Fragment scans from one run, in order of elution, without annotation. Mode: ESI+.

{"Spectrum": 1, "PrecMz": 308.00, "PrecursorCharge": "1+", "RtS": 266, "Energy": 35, "msms": [[154.87,1],[192.86,1],[219.91,1],[234.97,1],[235.84,1],[244.74,1],[248.79,1],[249.80,1],[254.16,1],[261.91,1],[262.89,1],[265.72,1],[266.72,1],[271.82,1],[278.86,1],[284.28,1],[288.75,1],[289.83,1],[290.77,1],[299.33,1],[307.62,100]]}

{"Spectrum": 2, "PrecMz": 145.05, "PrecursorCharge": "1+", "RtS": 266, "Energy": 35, "msms": [[115.85,100]]}

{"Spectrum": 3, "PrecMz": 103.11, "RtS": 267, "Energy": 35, "msms": [[102.58,100]]}

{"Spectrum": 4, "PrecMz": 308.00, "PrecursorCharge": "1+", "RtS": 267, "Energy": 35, "msms": [[136.98,1],[178.79,1],[182.94,1],[224.26,1],[230.93,1],[239.90,1],[243.97,1],[247.82,1],[250.00,1],[254.18,1],[261.84,1],[262.80,1],[263.82,1],[266.71,1],[272.21,1],[272.91,1],[278.93,1],[284.18,1],[289.77,1],[292.68,1],[298.01,1],[307.61,100]]}

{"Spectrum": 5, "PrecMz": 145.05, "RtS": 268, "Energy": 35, "msms": [[126.59,100]]}

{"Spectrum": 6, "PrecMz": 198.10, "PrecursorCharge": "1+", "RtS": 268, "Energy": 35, "msms": [[179.68,100]]}

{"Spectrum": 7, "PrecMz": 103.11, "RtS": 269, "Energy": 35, "msms": [[102.62,100],[103.60,7]]}

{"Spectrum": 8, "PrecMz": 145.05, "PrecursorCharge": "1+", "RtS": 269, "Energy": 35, "msms": [[144.64,100]]}

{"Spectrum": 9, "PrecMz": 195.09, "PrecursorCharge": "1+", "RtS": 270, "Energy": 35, "msms": [[174.14,1],[194.73,100]]}

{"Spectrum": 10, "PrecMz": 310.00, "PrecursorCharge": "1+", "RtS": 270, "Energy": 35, "msms": [[130.71,2],[223.80,1],[241.78,1],[264.77,1],[268.77,1],[290.15,1],[291.99,2],[292.77,1],[300.74,1],[303.95,1],[309.61,100]]}

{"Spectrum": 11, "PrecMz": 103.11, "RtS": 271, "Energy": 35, "msms": [[102.56,100],[103.48,15]]}

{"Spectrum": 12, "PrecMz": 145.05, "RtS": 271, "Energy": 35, "msms": [[131.87,100]]}

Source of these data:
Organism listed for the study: Solanum lycopersicum
Mass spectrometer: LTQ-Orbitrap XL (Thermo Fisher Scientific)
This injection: tissue: fruit; organism: Solanum lycopersicum; cultivar: Micro-Tom; dev stage: stage 4 fruit; ecotype: Micro-Tom
Study: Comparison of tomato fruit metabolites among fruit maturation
